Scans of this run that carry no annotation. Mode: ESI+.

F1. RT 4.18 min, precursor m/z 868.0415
272.9914|5,
396.0405|4,
396.2766|3,
397.0491|8,
413.0954|3,
414.1016|26,
415.0841|6,
415.2351|3,
578.1470|3,
674.7412|3,
704.2125|4,
705.2594|5,
706.2821|2,
721.2849|6,
722.3245|79,
722.5026|16,
723.3958|36,
723.6385|3,
724.3806|10,
736.2737|2,
805.6154|4,
830.2717|2,
833.1788|4,
848.3922|3,
849.7346|4,
850.4507|100,
850.6740|15,
851.3425|35,
851.5679|35,
852.4382|14,
866.3997|59

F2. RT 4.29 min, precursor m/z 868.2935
414.1712|3,
499.1468|3,
531.0645|3,
556.9347|3,
702.2719|3,
704.3060|2,
705.3415|4,
720.2523|3,
722.3235|16,
723.3550|5,
850.4380|100,
850.7061|2,
851.4106|46,
851.6132|18,
852.3120|13,
852.5156|7,
866.4803|22

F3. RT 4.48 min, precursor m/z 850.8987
362.9281|3,
378.0671|5,
382.1154|3,
396.0555|34,
396.1786|3,
397.1535|12,
397.3836|3,
398.0844|6,
441.0844|3,
558.2315|7,
559.2053|9,
559.9280|3,
560.3031|3,
578.9287|4,
584.3029|4,
606.1162|6,
641.9747|4,
649.0521|3,
651.8972|4,
671.9933|5,
704.4013|99,
704.6854|7,
705.3367|100,
705.4880|17,
705.8666|4,
706.3577|40,
706.5405|9,
707.3823|10,
747.3806|5,
766.2103|3,
788.1471|3,
801.2721|7,
802.1252|5,
817.4631|3,
819.0859|3,
832.9655|6

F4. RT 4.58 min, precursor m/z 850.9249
358.1468|15,
396.2011|19,
431.8344|15,
441.7452|14,
499.8362|22,
547.1780|14,
557.9595|9,
562.8984|22,
563.3970|20,
594.8593|36,
623.0219|16,
625.9929|11,
657.8028|15,
672.1158|12,
704.4310|100,
705.3085|33,
705.5542|13,
706.3331|73,
707.3983|28,
730.0533|16,
735.2427|22,
739.1777|19,
768.1267|32,
781.4281|26,
788.6159|15,
790.1342|11,
790.8348|19,
805.0530|20,
813.1618|9,
815.1157|17,
816.0220|19,
819.3967|17,
831.3567|30,
833.1264|35,
834.1711|37,
848.4595|16

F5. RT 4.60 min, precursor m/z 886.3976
302.0842|3,
379.9590|2,
396.1349|15,
396.3528|2,
397.1661|7,
412.0493|5,
413.0535|5,
431.1366|8,
433.1001|3,
559.2405|3,
593.0225|4,
594.2408|3,
596.3044|3,
704.2786|2,
720.3931|5,
721.2869|3,
722.2389|4,
738.4586|3,
739.3018|3,
739.9595|2,
740.3791|18,
740.6378|4,
741.3512|21,
742.3422|5,
850.2611|3,
850.7723|3,
866.4735|20,
866.5855|2,
867.0949|5,
867.3741|14,
867.7031|2,
868.1916|6,
868.4124|3,
884.4348|100,
884.6906|2

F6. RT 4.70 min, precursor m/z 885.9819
328.8942|8,
336.8655|4,
369.1177|5,
378.0536|5,
380.1536|4,
382.2694|9,
386.8341|4,
394.0872|6,
396.1081|23,
397.1197|7,
412.0984|9,
414.0271|4,
415.1671|5,
431.0519|13,
510.0219|5,
513.0875|5,
704.2558|16,
704.5191|5,
705.3708|5,
720.2880|5,
721.2617|5,
739.3622|9,
740.3281|14,
741.2108|7,
752.3541|4,
769.1176|4,
852.1260|6,
852.4951|4,
865.3348|5,
866.3718|48,
866.6422|14,
867.4296|37,
868.4592|15,
869.0254|5,
869.3531|10,
884.4067|100

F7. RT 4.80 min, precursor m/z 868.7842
396.1461|3,
398.1140|2,
414.0914|6,
722.4111|14,
723.3199|11,
724.3521|8,
850.4551|100,
850.6015|8,
850.8163|3,
851.4011|44,
851.6013|7,
852.3920|11,
852.5917|3,
866.4933|4

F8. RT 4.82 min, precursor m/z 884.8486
393.9907|3,
396.3383|2,
412.1472|3,
413.0623|3,
414.0914|2,
426.0530|3,
431.0787|4,
434.8354|4,
499.2716|3,
501.0843|4,
510.9317|2,
517.2081|3,
526.1253|3,
544.0056|5,
585.8981|6,
667.2992|4,
704.3030|5,
720.3621|3,
722.3517|3,
737.3665|3,
738.3088|3,
750.4146|6,
775.0845|3,
791.8353|3,
819.2092|3,
822.2263|3,
852.3856|3,
865.4031|5,
865.6971|4,
866.4465|100,
866.6974|3,
867.3724|45,
867.5773|9,
867.7073|2,
868.3948|19,
868.7502|2

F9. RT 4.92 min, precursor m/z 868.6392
380.1385|7,
396.1127|3,
398.1606|5,
414.0849|4,
706.4736|9,
707.3105|5,
722.3621|11,
723.3887|12,
724.3011|4,
849.3269|3,
850.4691|100,
850.8328|3,
851.4406|38,
852.4660|16,
866.4424|25

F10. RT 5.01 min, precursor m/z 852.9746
380.1710|2,
398.1422|33,
398.2780|3,
399.1725|14,
400.1517|2,
560.2859|4,
706.4151|100,
706.6251|12,
707.3870|91,
707.6367|3,
708.4343|19,
709.4528|3,
850.6497|2

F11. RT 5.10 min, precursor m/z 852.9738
398.1583|30,
399.1379|13,
400.1667|3,
560.4023|3,
561.2461|5,
706.4056|100,
706.6595|10,
707.3964|70,
707.6400|4,
708.3933|23,
709.3365|3

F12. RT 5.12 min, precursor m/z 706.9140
366.2357|2,
380.1300|8,
381.1435|3,
398.1351|52,
399.1550|23,
560.2866|100,
561.2736|43,
562.2496|7

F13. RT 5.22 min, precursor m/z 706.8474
367.2419|3,
380.1452|8,
398.1339|56,
399.1466|12,
399.3361|2,
560.2609|100,
561.2507|44,
562.3287|12,
678.2100|3,
689.3143|2

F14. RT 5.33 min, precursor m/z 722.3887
686.0004|15,
686.9880|9,
688.0229|3,
703.0625|2,
703.9836|100,
704.9413|43,
705.9563|10

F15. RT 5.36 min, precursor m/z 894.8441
380.2162|11,
381.2450|6,
398.1544|37,
398.2455|6,
399.1598|13,
560.2305|7,
706.3927|90,
707.4457|58,
708.3389|18,
734.4800|11,
735.3474|14,
736.4209|11,
748.4751|99,
749.4187|60,
750.3159|11,
750.5173|8,
760.3856|5,
764.3253|16,
771.0687|6,
830.4905|6,
831.1820|6,
834.4570|100,
834.6991|9,
835.4140|55,
835.5593|9,
836.4157|14,
841.2564|6,
847.2231|9,
858.1781|6,
859.3039|6,
863.1884|9,
875.2385|14,
876.1888|6,
877.2706|13,
878.1926|6,
878.5190|8

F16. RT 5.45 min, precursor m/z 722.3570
267.9905|8,
320.1780|9,
378.2094|8,
381.0529|6,
395.2404|5,
396.0844|5,
397.0841|12,
414.2701|19,
531.0535|7,
545.3342|5,
574.2728|17,
575.4565|10,
576.1780|6,
579.1482|8,
588.2434|5,
590.2086|6,
595.9326|11,
609.8036|11,
620.1785|9,
656.5529|15,
670.2145|12,
674.0847|5,
677.9916|8,
685.7754|5,
686.8436|36,
687.1833|7,
688.0209|6,
690.3029|7,
691.4601|9,
702.9564|9,
703.9626|100,
704.9415|36,
705.3406|11,
705.9640|17,
706.3067|10,
720.4465|71

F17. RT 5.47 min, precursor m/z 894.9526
398.1103|82,
399.1408|26,
405.8660|12,
427.9607|13,
509.9619|14,
560.2509|13,
667.3318|11,
689.3055|22,
689.6521|13,
706.3082|60,
707.3264|40,
707.5087|13,
708.4108|39,
734.3981|92,
735.3811|50,
736.1890|14,
748.3884|100,
749.4402|97,
750.3738|39,
764.2523|13,
782.1472|11,
815.2398|14,
834.3644|75,
835.3845|55,
836.5477|14,
846.9600|16,
857.3235|21,
863.2402|16,
868.3201|14,
875.0644|24,
875.9507|11,
876.3052|32,
877.3115|22,
878.2095|22,
878.4962|13,
879.4003|15

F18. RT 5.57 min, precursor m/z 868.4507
297.0529|18,
375.1870|12,
394.9111|12,
397.0267|41,
397.9908|14,
415.0834|70,
415.2532|16,
458.9592|15,
577.2099|13,
597.1483|14,
646.2407|16,
672.0841|13,
706.3585|31,
707.4891|18,
719.9828|12,
721.2407|13,
721.4957|14,
722.4294|31,
723.1678|40,
723.3438|23,
725.0169|26,
786.1404|16,
787.6783|14,
806.1152|13,
815.2480|19,
827.3967|16,
835.1484|12,
836.5168|32,
836.7845|13,
837.1416|19,
848.4905|31,
849.2926|31,
849.5049|22,
850.3932|58,
851.4626|78,
866.4847|100

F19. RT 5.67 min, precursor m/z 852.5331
398.1594|49,
400.0602|6,
400.2144|5,
456.1852|7,
457.4377|4,
467.1156|6,
494.8965|4,
511.9281|9,
529.0792|8,
543.2720|5,
546.9272|4,
659.1470|9,
706.3120|100,
706.5648|11,
707.3249|69,
708.3268|29,
726.0847|5,
731.1801|4,
734.3536|10,
769.9606|6,
793.1685|6,
794.2356|7,
798.2717|5,
807.1470|10,
816.3341|5,
818.3914|26,
819.3586|36,
821.0845|5,
821.3231|5,
832.9391|5,
833.3328|15,
834.4935|7,
834.7222|5,
835.3112|15,
850.1519|6,
850.4913|16

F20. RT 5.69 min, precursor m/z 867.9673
268.9754|19,
284.9280|7,
295.9905|6,
297.1050|17,
349.0537|6,
360.0239|9,
377.0194|16,
379.0327|8,
395.1171|12,
397.1149|11,
412.9396|10,
413.1727|18,
414.0494|12,
415.1588|27,
456.9289|8,
470.1157|7,
514.9905|7,
517.8973|9,
575.2680|16,
604.0947|12,
706.3398|24,
707.3494|13,
720.2524|8,
721.3077|24,
722.3556|16,
751.6465|6,
794.4376|11,
796.4376|8,
805.2833|16,
848.2554|8,
849.4025|100,
850.3988|31,
850.6316|9,
851.3588|10,
852.2095|11,
866.4067|8

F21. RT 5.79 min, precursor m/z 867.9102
267.0212|32,
280.8658|36,
323.1781|35,
393.8342|52,
396.9534|30,
398.3355|29,
413.0922|67,
415.1064|83,
498.9278|30,
500.0746|29,
512.3348|32,
540.1835|29,
594.9066|36,
648.4280|30,
656.1675|34,
706.8672|36,
721.3520|28,
722.2279|36,
722.4370|29,
723.4091|83,
727.3589|30,
807.0016|42,
816.9908|35,
821.0449|33,
826.1162|41,
832.2871|85,
834.3966|37,
834.8197|46,
835.3630|35,
835.9479|33,
848.1080|53,
848.4824|55,
849.2455|100,
849.4747|80,
850.4379|63,
851.3373|66

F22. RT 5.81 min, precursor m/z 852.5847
266.8347|5,
317.8962|5,
367.2094|15,
367.9595|11,
398.1531|28,
399.0834|16,
468.8033|5,
512.8353|7,
517.1250|13,
560.3463|9,
562.0853|8,
562.6154|7,
571.9301|5,
639.9913|9,
666.3661|8,
689.7728|27,
705.2746|8,
706.3565|100,
707.2758|42,
707.5182|27,
708.3525|21,
708.7152|5,
709.1470|5,
713.0536|8,
762.3658|5,
784.8694|9,
793.2297|10,
808.1161|5,
814.8965|7,
816.4158|8,
820.0549|10,
824.3341|6,
832.1782|6,
833.2536|8,
834.2960|14,
835.4506|16

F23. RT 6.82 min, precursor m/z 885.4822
274.8353|11,
377.0921|52,
381.0300|14,
394.0424|27,
395.1023|30,
396.1050|18,
413.0785|30,
431.0630|62,
437.1467|13,
483.9021|19,
541.1209|17,
542.1293|18,
559.2896|20,
574.0797|11,
575.2368|36,
577.3411|26,
593.2056|50,
594.1896|12,
737.2623|18,
739.2420|31,
739.5660|12,
739.9612|16,
754.2414|15,
790.9609|12,
796.1784|13,
798.3015|13,
805.2402|10,
814.4283|10,
836.4593|10,
842.4594|11,
847.6789|30,
849.4388|100,
850.4024|50,
867.4269|52,
868.3127|10,
869.4297|15

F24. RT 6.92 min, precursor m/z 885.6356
314.9905|24,
334.7093|27,
362.9595|29,
395.0432|19,
431.1357|32,
448.9907|19,
480.9563|20,
534.1283|45,
573.1863|27,
577.9623|21,
604.1158|27,
644.0936|18,
694.4617|22,
705.3326|27,
712.1637|32,
721.2670|28,
730.3279|33,
740.3380|18,
741.8657|36,
757.2182|33,
758.1210|27,
770.8666|18,
812.9037|20,
824.3632|23,
826.2875|24,
832.3032|33,
849.3632|77,
850.3865|23,
851.4207|40,
855.1248|18,
864.4598|30,
867.0303|37,
867.4689|77,
867.9249|30,
868.3147|100,
869.4515|26

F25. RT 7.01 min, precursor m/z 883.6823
292.8580|5,
348.9013|3,
361.8967|3,
380.9875|5,
393.0151|10,
411.0013|26,
428.1244|3,
429.0840|100,
430.1223|18,
448.7412|3,
452.1155|4,
476.9904|5,
482.0327|7,
554.0533|4,
557.0361|8,
573.1600|6,
581.9331|4,
591.1569|24,
592.1627|4,
646.0306|5,
697.1315|3,
719.1562|5,
731.2421|5,
737.2349|10,
738.1935|4,
757.2410|5,
791.3972|4,
797.3342|3,
819.0851|5,
829.3861|4,
836.1483|6,
846.1868|4,
864.2250|3,
865.0498|7,
866.3647|4,
867.3795|7

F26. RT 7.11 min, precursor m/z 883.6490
274.8289|3,
292.9014|3,
313.0568|2,
329.0692|2,
351.0533|2,
363.1597|3,
366.0229|3,
375.1299|3,
381.1219|3,
382.0695|4,
392.9814|4,
394.0439|2,
411.0821|13,
412.0638|7,
429.0586|100,
430.0396|18,
484.2095|3,
490.9906|4,
519.9986|2,
591.2090|40,
592.1985|18,
609.0220|2,
619.1696|3,
636.9483|3,
702.5535|2,
733.2094|3,
737.2571|10,
738.2962|3,
796.4303|3,
821.9599|2,
822.8871|2,
829.0535|3,
864.3745|2,
866.3546|5,
867.2422|4

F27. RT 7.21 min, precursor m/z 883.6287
254.9280|11,
333.6786|12,
411.1978|12,
412.0145|19,
414.0536|10,
429.1236|100,
430.1587|18,
453.0530|14,
514.1471|10,
574.1550|9,
583.2097|10,
588.9280|11,
591.1371|18,
612.1786|21,
644.0844|18,
700.2726|15,
701.2411|10,
719.2271|9,
737.0653|10,
737.3593|14,
790.3354|13,
800.3975|14,
806.2410|30,
822.3959|16,
832.2100|9,
833.9597|9,
838.2411|15,
839.2729|27,
846.4718|14,
855.5551|12,
863.4905|10,
865.1799|20,
865.4825|28,
866.2525|35,
866.5197|25,
867.1913|21

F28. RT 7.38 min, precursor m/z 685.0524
282.9616|15,
311.0656|17,
332.9097|12,
334.8686|23,
350.8571|16,
351.0639|16,
368.9695|21,
369.9159|38,
370.9184|38,
371.3878|22,
388.8344|12,
390.2789|15,
392.3916|12,
394.2742|13,
397.9521|16,
428.4536|20,
453.3994|12,
506.2139|26,
551.2466|28,
552.3345|16,
557.8979|12,
559.1796|11,
593.1784|15,
624.5217|23,
629.0087|11,
637.0219|14,
647.2079|100,
647.3860|83,
648.2202|34,
649.1838|25,
650.1155|19,
665.2986|28,
665.6791|40,
666.2528|33,
667.1124|38,
668.3953|32

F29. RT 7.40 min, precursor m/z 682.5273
252.9595|15,
256.9901|14,
276.9905|15,
333.0536|17,
335.0014|20,
348.7719|15,
350.8947|22,
351.9906|18,
352.9279|15,
368.9279|18,
369.7403|21,
389.2722|11,
392.3693|35,
401.0544|13,
407.4567|16,
452.1470|35,
466.0850|30,
494.8672|19,
515.3026|12,
540.7574|29,
554.2147|24,
555.0217|23,
564.4595|12,
568.0219|19,
590.9601|12,
637.2695|23,
645.3161|29,
646.2733|100,
647.2573|46,
647.4870|16,
648.3227|33,
663.1050|19,
664.3470|26,
664.8349|13,
665.4136|29,
666.1186|18

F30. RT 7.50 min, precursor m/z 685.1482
235.9284|11,
289.0638|21,
320.9910|15,
334.8030|25,
364.9901|14,
369.0253|12,
371.0217|23,
389.9590|22,
404.8983|18,
416.8027|12,
419.0221|14,
442.9295|14,
475.7415|12,
488.2719|13,
493.0241|27,
501.1152|14,
505.8527|31,
542.1220|27,
557.9900|14,
598.1779|27,
601.1156|20,
613.6155|34,
625.2100|13,
632.2402|19,
637.3645|10,
639.1163|29,
640.1451|10,
641.4280|32,
642.2723|28,
649.1142|10,
652.3042|20,
664.6157|17,
665.3007|24,
666.1844|27,
667.8378|10,
668.2809|100

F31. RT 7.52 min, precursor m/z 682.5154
226.8379|20,
265.0217|21,
296.9906|16,
333.9276|16,
358.0529|17,
370.0244|34,
370.9275|25,
379.9634|19,
399.8659|22,
400.1216|25,
406.0845|33,
452.0217|16,
478.2716|24,
478.8972|17,
484.9911|16,
506.1964|30,
507.9315|30,
512.8966|30,
514.2407|18,
523.1157|17,
535.3217|29,
538.0120|22,
554.1155|17,
567.0536|20,
610.2726|19,
627.0850|30,
628.0862|22,
635.1292|46,
648.2123|22,
663.1383|33,
663.4076|31,
664.2780|100,
665.2802|52,
665.3926|28,
665.5691|22,
666.2433|26

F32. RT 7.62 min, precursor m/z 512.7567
235.9745|8,
478.2386|2,
494.1783|100,
495.1447|31,
496.1911|22

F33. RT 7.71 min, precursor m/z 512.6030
236.0542|10,
371.7421|3,
493.2100|2,
494.1883|100,
495.1472|31,
496.1990|4

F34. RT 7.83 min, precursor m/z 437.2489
240.9597|12,
242.9906|4,
302.9196|100,
303.8935|11,
378.0841|3,
390.9592|3,
406.8031|5,
406.9969|4,
409.8345|6

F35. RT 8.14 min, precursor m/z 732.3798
252.8965|3,
277.2092|5,
282.2406|6,
283.1282|11,
290.9678|4,
300.1359|8,
318.1368|100,
318.8971|5,
319.0917|2,
343.8360|4,
347.8033|4,
419.8969|6,
421.1467|8,
436.8742|7,
437.1216|7,
447.9278|3,
492.0203|2,
508.8657|9,
513.1453|2,
523.1156|7,
594.2708|3,
602.1163|7,
618.1776|8,
649.8207|6,
650.0316|2,
655.2415|13,
677.3013|8,
686.2106|6,
688.3354|3,
689.5214|6,
695.1469|4,
712.3574|5,
712.9662|16,
713.5530|9,
714.1722|8,
716.3060|6

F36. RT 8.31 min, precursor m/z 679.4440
234.8658|31,
238.7784|20,
281.8221|27,
305.9279|40,
346.8655|100,
366.9502|38,
368.0217|66,
384.9914|20,
391.4358|38,
400.0531|21,
424.2113|28,
509.9951|76,
523.1779|22,
529.2097|50,
536.8344|25,
541.3345|46,
546.0842|30,
549.9288|89,
574.4901|30,
591.1157|26,
614.9589|21,
617.1158|34,
642.0927|86,
642.3287|25,
642.7136|36,
643.2033|36,
644.2440|87,
659.5854|57,
660.0850|40,
661.2114|90,
661.8083|42,
661.9933|65,
662.2537|31,
662.4980|33,
662.9915|43,
663.2124|31

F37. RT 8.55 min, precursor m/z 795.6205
337.0219|31,
365.9600|37,
389.1781|27,
432.8355|25,
444.9919|27,
446.9593|33,
466.8986|26,
481.0532|28,
503.2424|25,
506.0843|27,
576.2719|34,
591.4280|25,
597.1476|33,
605.3027|31,
618.0840|27,
631.2100|35,
638.2719|28,
642.1809|27,
651.1468|45,
654.1213|58,
662.2407|29,
677.2646|39,
680.8028|23,
689.3027|35,
705.3304|33,
722.2520|25,
724.3653|28,
732.1483|25,
737.6786|45,
751.1472|40,
760.5072|30,
775.8970|22,
777.2120|35,
777.6544|44,
778.2851|69,
779.4911|100

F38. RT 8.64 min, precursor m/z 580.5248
189.9491|3,
211.9812|2,
229.9249|9,
230.9363|3,
285.0468|4,
323.9807|4,
352.0188|9,
353.0061|3,
364.0138|3,
434.1176|4,
444.0546|12,
445.0845|3,
462.0973|100,
463.0909|31,
464.0955|2,
562.1334|23,
563.1494|5

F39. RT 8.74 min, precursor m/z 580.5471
159.0217|10,
173.8964|3,
184.0218|4,
189.9482|3,
229.9644|6,
230.8654|3,
244.0215|4,
256.9281|3,
257.9908|3,
259.8968|4,
266.9909|5,
284.9966|5,
331.9601|4,
336.9280|4,
338.1494|4,
352.0385|12,
358.8032|4,
366.9596|5,
426.0839|3,
433.9595|3,
434.2153|3,
443.9307|7,
444.1094|3,
445.0210|7,
460.9596|3,
461.4966|4,
462.0950|100,
462.8052|9,
463.0854|40,
464.0847|5,
498.9904|5,
552.3651|3,
562.1532|13,
562.3737|4,
563.0504|7,
563.2289|10

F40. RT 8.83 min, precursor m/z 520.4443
183.9251|100,
185.0038|6,
502.1394|98,
503.1166|14,
503.2682|4,
504.1515|5

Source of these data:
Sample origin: Fungi
Instrument: amaZon X
Preparation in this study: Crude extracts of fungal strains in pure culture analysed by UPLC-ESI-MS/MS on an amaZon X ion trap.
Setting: root endosphere isolate
Material: crude extract of pure fungal culture
Method: UPLC-ESI-MS/MS, amaZon X
Project: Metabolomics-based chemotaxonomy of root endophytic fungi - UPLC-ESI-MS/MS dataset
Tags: Endophytes, Fungi
MassIVE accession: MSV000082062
